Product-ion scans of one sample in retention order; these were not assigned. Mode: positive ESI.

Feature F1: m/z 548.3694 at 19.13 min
**Large (>10%)** 184.019 530.366 531.367
**Small (<10%)** 475.195

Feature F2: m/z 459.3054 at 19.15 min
**Large (>10%)** 290.090 311.158 325.180 339.205 366.239 383.265 396.242 403.193 441.269 442.290
**Small (<10%)** 353.203 367.286 413.269

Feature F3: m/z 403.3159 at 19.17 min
**Large (>10%)** 251.100 311.186 315.183 333.202 347.136 385.247
**Small (<10%)** 143.041 293.167 303.175 321.202

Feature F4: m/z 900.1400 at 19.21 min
**Large (>10%)** 524.093 525.080 526.086 882.344 883.330
**Small (<10%)** 339.986 341.047 342.042 542.242 543.412 544.198 617.454 639.510 640.600 715.557 749.483 813.531 840.655 841.560 856.547 864.146

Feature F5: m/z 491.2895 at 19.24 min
**Large (>10%)** 183.054 193.124 221.115 239.119 417.222 435.208 447.288 455.269 473.288
**Small (<10%)** 399.255

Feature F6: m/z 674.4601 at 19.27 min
**Large (>10%)** 129.090 184.073 200.236 267.121 323.184 596.932
**Small (<10%)** 133.085 219.173 221.120 291.231 379.243 415.170 433.184 471.236 527.300 597.940 657.896 658.888

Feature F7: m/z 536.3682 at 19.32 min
**Large (>10%)** 184.004 364.241 518.363 519.207
**Small (<10%)** 379.101 501.321 503.063

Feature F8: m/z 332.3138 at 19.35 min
**Large (>10%)** 122.016 284.284 314.281
**Small (<10%)** 74.038 118.063 285.253 296.360

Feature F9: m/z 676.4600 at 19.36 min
**Large (>10%)** 119.085 120.088 184.072
**Small (<10%)** 129.090 133.064 208.839 227.228 235.816 245.199 324.189 334.174 420.880 431.177 490.809 599.945 676.457

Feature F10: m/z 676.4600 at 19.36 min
**Large (>10%)** 546.274 547.297 564.273 585.345 602.411 603.333 641.406 658.433 659.406
**Small (<10%)** 183.988 545.278 601.715

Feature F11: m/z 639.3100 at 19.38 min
**Large (>10%)** 219.173 394.088 526.182 527.184 527.298 582.244 583.247 583.360
**Small (<10%)** 337.022 338.026 393.084 395.090 470.119 471.121 525.178 639.312

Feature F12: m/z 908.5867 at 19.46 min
**Large (>10%)** 272.289 283.085 561.387 584.735 648.510 723.670 747.880 779.489 785.867 801.580 806.270 823.368 848.509 852.473 860.808 862.599 865.344 873.346 881.497 890.621 891.681 896.804

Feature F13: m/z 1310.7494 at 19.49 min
**Large (>10%)** 605.597 829.601 890.527 892.512 980.664 1029.668 1059.794 1076.925 1172.514 1180.434 1193.244 1226.064 1251.621 1273.652 1292.811 1293.665

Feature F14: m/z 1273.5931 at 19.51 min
**Large (>10%)** 525.228 581.203 637.276

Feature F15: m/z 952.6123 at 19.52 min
**Large (>10%)** 314.290 350.719 573.464 638.305 693.515 714.363 732.043 759.594 770.490 816.690 832.491 838.366 843.527 867.445 892.457 893.774 896.580 906.520 917.691 920.767 934.496 935.604

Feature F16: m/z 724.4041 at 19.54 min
**Large (>10%)** 361.203 364.204 637.289 664.378 706.391 707.436
**Small (<10%)** 626.577 681.472 689.428 690.526 694.604

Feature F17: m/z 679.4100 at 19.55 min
**Large (>10%)** 662.451 679.411
**Small (<10%)** 401.203 619.429 649.515 661.383

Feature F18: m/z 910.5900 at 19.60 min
**Large (>10%)** 282.985 628.519 649.544 650.492 892.448 893.494
**Small (<10%)** 594.402 725.471 750.417 769.506 818.383 850.458 854.574 866.404 874.377 875.451 882.473

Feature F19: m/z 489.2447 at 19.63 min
**Large (>10%)** 415.200 433.207 453.259 471.265 472.288 480.847
**Small (<10%)** 359.105 377.127 400.189 401.103 419.291 429.303 443.312 451.284

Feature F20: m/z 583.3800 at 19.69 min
**Large (>10%)** 219.144 526.173 527.202

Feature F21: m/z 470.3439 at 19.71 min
**Large (>10%)** 270.231 414.060 452.326
**Small (<10%)** 288.167 413.001 415.061 432.296 453.399

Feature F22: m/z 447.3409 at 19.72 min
**Large (>10%)** 347.234 359.246 360.239 401.207 429.340 430.326
**Small (<10%)** 159.041 348.294 391.223 411.293 417.307 431.112

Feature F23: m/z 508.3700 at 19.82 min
**Large (>10%)** 104.058 184.000 367.250 490.318
**Small (<10%)** 240.022 421.247 452.318 491.297

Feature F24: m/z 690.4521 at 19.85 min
**Large (>10%)** 543.374 561.271 599.397 617.306 655.516 673.446
**Small (<10%)** 505.215 672.367

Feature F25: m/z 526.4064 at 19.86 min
**Large (>10%)** 344.153 470.102
**Small (<10%)** 211.030 267.102 326.156 345.175 385.225 471.143 508.310

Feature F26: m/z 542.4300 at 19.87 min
**Large (>10%)** 195.080 196.078 281.140 282.140 283.134 358.193 359.195 360.199
**Small (<10%)** 524.395 525.336

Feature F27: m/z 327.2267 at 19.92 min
**Large (>10%)** 251.018 271.073 281.132 285.108 299.144 309.165
**Small (<10%)** 133.114 135.009 211.118 215.080 221.128 239.018 245.085 253.166 257.178 261.218 267.259 283.177 284.242 291.233 308.208 310.100

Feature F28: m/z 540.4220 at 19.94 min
**Large (>10%)** 195.081 281.133 358.199
**Small (<10%)** 523.411

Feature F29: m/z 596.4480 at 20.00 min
**Large (>10%)** 281.093 337.152 414.197
**Small (<10%)** 237.039 304.215 338.130 527.121 566.436 578.346 579.353

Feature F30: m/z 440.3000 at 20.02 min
**Large (>10%)** 285.273 286.288 421.295 422.251
**Small (<10%)** 284.262 420.408

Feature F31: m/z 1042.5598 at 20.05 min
**Large (>10%)** 289.192 493.237 573.287 777.396 857.440 1025.627
**Small (<10%)** 909.501

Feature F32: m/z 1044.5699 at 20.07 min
**Large (>10%)** 289.164 290.165 493.220 494.208 495.230 777.447 778.487 779.403 858.575 859.542 1026.575 1027.601
**Small (<10%)** 291.160 574.363 575.377 911.457 929.527

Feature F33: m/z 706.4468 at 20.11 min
**Large (>10%)** 184.020 521.249 559.310 577.245 580.368 633.333 688.470 689.466
**Small (<10%)** 565.474 615.359 670.363 671.496

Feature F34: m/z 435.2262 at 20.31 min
**Large (>10%)** 323.082 361.136 379.139 417.206
**Small (<10%)** 305.055

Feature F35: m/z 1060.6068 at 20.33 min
**Large (>10%)** 535.375 549.335 819.420 833.443 1042.767 1043.526
**Small (<10%)** 251.138 265.127 520.396 521.316 530.240 531.306 609.359 777.411 1025.524

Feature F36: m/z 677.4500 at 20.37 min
**Large (>10%)** 184.009 617.424 659.444 660.427
**Small (<10%)** 185.099 536.487 621.420 647.469

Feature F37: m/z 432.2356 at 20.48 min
**Large (>10%)** 270.261 279.096 280.188 289.087 320.896 349.281 361.218 362.218 375.172 376.188 403.382 404.376 413.352 414.264 415.176
**Small (<10%)** 288.212 322.898 331.282 358.334 395.313 396.236 397.249

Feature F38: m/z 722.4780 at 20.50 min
**Large (>10%)** 177.002 662.451 705.477
**Small (<10%)** 291.161 335.255 704.420

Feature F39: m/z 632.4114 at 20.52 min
**Large (>10%)** 184.004 264.308 353.129 503.272 529.464 541.324 558.588 559.327 595.998 597.186 602.431 613.722 614.560 615.382
**Small (<10%)** 265.262 266.234 293.175 304.303 491.369 547.504 576.180 586.529

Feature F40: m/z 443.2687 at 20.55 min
**Large (>10%)** 387.175 425.261
**Small (<10%)** 288.294 316.227 368.170 369.156 386.203 388.146 424.280 426.216

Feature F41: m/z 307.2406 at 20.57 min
**Large (>10%)** 145.025 195.076 201.104 251.052
**Small (<10%)** 289.179

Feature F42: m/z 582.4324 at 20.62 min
**Large (>10%)** 195.067 281.110 397.331 496.390 497.382 526.184 564.347
**Small (<10%)** 322.191 323.160 400.199 477.333 525.202 527.140 565.415

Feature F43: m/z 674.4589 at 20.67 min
**Large (>10%)** 184.075 545.238 583.258 600.600 601.357 615.402 639.371 644.507 656.351 657.403
**Small (<10%)** 311.251 364.152 475.277 489.293 533.392 576.490 587.433 614.489 618.429 636.497 638.360 665.681

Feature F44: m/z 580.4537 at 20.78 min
**Large (>10%)** 321.163 398.200 525.178
**Small (<10%)** 265.079 562.387 571.557

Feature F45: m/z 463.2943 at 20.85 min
**Large (>10%)** 389.182 407.185 445.257
**Small (<10%)** 351.158 407.856

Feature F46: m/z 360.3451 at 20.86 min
**Large (>10%)** 298.289 304.268 342.275
**Small (<10%)** 122.065 270.245 343.217

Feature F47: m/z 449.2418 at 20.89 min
**Large (>10%)** 393.147 403.267 413.250 431.261
**Small (<10%)** 394.174

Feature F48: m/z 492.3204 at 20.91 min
**Large (>10%)** 269.026 307.165 325.098 363.157 381.151 419.242 437.210 457.325 475.344 476.283
**Small (<10%)** 135.012 183.963 209.055 324.338 327.134 393.281 423.257 433.293 436.254 447.294 455.380

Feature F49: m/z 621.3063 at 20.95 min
**Large (>10%)** 565.236 566.230

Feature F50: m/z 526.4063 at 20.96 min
**Large (>10%)** 184.024 211.042 267.117 344.167 385.234 470.192 478.370 482.383 507.395 508.347 509.350
**Small (<10%)** 185.031 268.126 270.236 326.134 341.293 345.202 383.177 421.299 479.357 483.290

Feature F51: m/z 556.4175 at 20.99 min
**Large (>10%)** 270.254 297.136 304.261 360.255 374.193 415.279 500.358 538.324 539.370
**Small (<10%)** 195.093 241.053 256.234 286.246 361.228

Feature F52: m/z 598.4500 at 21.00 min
**Large (>10%)** 141.054 281.137 282.140 283.142 337.199 338.203 339.205 598.456
**Small (<10%)** 142.057 237.111 238.114 257.266 305.286 550.434

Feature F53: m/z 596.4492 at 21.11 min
**Large (>10%)** 281.086 337.157
**Small (<10%)** 304.219 338.169

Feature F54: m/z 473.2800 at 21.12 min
**Large (>10%)** 311.113 389.201 417.195 455.239
**Small (<10%)** 323.117 389.849 399.193

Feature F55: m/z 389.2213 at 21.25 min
**Large (>10%)** 129.091 298.342 315.231 332.309 333.211 343.235 353.252 370.329 371.283 372.208
**Small (<10%)** 241.170 259.173 269.234 270.268 277.193 299.369 314.362 319.206 329.232 347.296 351.305 361.245

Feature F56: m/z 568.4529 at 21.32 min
**Large (>10%)** 225.025 281.115 309.180 358.150 550.409 551.400
**Small (<10%)** 135.037 162.994 181.003 183.996 282.129 298.332 314.321 325.163 340.172 342.195 359.163 386.265 482.382 512.325 520.501 524.518

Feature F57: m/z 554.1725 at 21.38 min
**Large (>10%)** 295.130 372.202 413.236 536.308 537.424
**Small (<10%)** 197.182 267.188 270.205 284.199 327.187 358.173 498.310 510.432

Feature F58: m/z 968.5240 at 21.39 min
**Large (>10%)** 546.433 573.401 703.354 817.531 857.561 950.578 951.511
**Small (<10%)** 289.070 419.357 569.232 835.494 853.517 933.592

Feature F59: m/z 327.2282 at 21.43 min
**Large (>10%)** 215.044 245.147 250.931 253.135 271.090 281.217 298.295 299.242 308.212 309.201 310.236
**Small (<10%)** 133.067 135.047 211.154 229.224 243.140 259.163 265.306 267.158 283.238 285.156 291.204

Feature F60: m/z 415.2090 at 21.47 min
**Large (>10%)** 119.028 295.056
**Small (<10%)** 126.964 132.996 277.038 397.229

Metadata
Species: Homo sapiens
Instrument: LTQ Orbitrap Velos
Preparation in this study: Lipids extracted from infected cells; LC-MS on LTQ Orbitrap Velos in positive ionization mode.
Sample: treatment: icSARS-CoV delta ORF6 mutant infection; method: lipidomics, positive ionization, LTQ Orbitrap Velos; strain: 2B4; dose: MOI 5; time: 0 h post-infection; material: cells
Data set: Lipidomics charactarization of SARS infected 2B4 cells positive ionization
